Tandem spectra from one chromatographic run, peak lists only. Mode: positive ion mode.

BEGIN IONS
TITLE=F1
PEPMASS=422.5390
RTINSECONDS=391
130.999 100
149.011 64
150.012 7
167.019 11
309.994 7
312.005 7
351.959 7
367.004 7
393.963 18
415.965 13
END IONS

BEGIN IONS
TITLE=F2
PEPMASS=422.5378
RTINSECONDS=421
112.991 18
125.990 11
131.000 100
149.011 68
167.023 12
287.944 10
308.936 9
393.969 10
413.968 9
415.966 9
END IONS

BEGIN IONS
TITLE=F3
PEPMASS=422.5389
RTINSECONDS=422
112.989 12
130.999 100
132.002 10
149.011 49
167.022 20
288.988 11
393.970 19
413.975 10
415.972 15
END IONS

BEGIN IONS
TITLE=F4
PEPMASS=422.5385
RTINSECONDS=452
131.001 100
149.010 100
299.482 19
307.485 16
308.490 14
END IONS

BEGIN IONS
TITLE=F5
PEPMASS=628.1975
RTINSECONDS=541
223.062 52
225.042 13
281.050 32
285.005 29
299.060 43
355.070 100
356.070 38
357.067 21
359.030 21
371.099 27
END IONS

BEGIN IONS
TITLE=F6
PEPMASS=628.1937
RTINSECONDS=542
223.062 40
225.041 21
281.050 24
285.009 28
299.061 49
355.069 100
356.070 32
357.068 19
359.025 23
371.101 23
END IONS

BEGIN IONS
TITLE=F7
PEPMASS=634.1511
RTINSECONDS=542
73.047 3
223.064 11
225.059 4
302.064 3
356.067 6
357.067 8
358.069 8
359.070 5
373.101 5
634.151 100
END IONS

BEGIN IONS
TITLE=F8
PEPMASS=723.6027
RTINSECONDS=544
723.602 100
END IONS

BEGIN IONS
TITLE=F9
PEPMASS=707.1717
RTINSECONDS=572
223.059 5
281.050 5
299.062 7
300.062 8
355.066 12
356.068 10
357.065 14
358.074 5
431.086 6
707.168 100
END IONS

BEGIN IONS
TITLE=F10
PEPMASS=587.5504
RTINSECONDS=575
162.909 5
587.548 100
END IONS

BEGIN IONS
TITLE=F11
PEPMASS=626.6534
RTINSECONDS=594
190.903 10
351.962 6
416.973 6
540.004 7
541.008 17
542.012 8
622.026 5
623.032 100
624.034 81
625.038 14
END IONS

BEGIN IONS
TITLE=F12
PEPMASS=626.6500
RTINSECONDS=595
190.900 9
477.001 6
478.989 5
540.007 4
541.012 16
542.020 6
622.031 4
623.031 100
624.033 57
625.036 12
END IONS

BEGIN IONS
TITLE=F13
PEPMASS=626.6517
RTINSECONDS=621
190.901 11
415.967 4
476.993 6
478.987 4
540.006 5
541.007 11
622.027 4
623.029 100
624.032 64
625.037 12
END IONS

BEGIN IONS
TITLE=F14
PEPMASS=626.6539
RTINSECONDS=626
190.900 21
191.900 7
476.993 5
477.991 6
541.011 16
542.008 6
559.025 5
623.032 100
624.033 76
625.040 12
END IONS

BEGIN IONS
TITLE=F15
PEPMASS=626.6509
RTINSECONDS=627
190.900 24
274.929 5
476.994 6
477.998 5
539.998 6
541.003 13
622.022 7
623.034 100
624.031 79
625.030 8
END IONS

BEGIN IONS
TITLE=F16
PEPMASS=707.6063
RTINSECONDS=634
190.897 6
705.592 3
707.607 100
END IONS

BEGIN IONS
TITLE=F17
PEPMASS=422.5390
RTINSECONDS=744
58.961 14
98.973 14
112.990 20
131.001 100
149.011 41
167.026 13
311.950 17
331.947 13
393.976 27
415.966 14
END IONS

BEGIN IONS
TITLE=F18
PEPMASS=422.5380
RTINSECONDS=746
98.973 13
112.989 10
131.000 100
149.012 89
289.936 9
291.925 10
393.963 15
415.979 9
END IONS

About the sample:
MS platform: maXis
Study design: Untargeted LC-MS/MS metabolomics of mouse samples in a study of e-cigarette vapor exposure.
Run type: blank
Method: C18 reversed-phase UHPLC, positive mode, maXis Impact
Data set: SEED - - E-cig
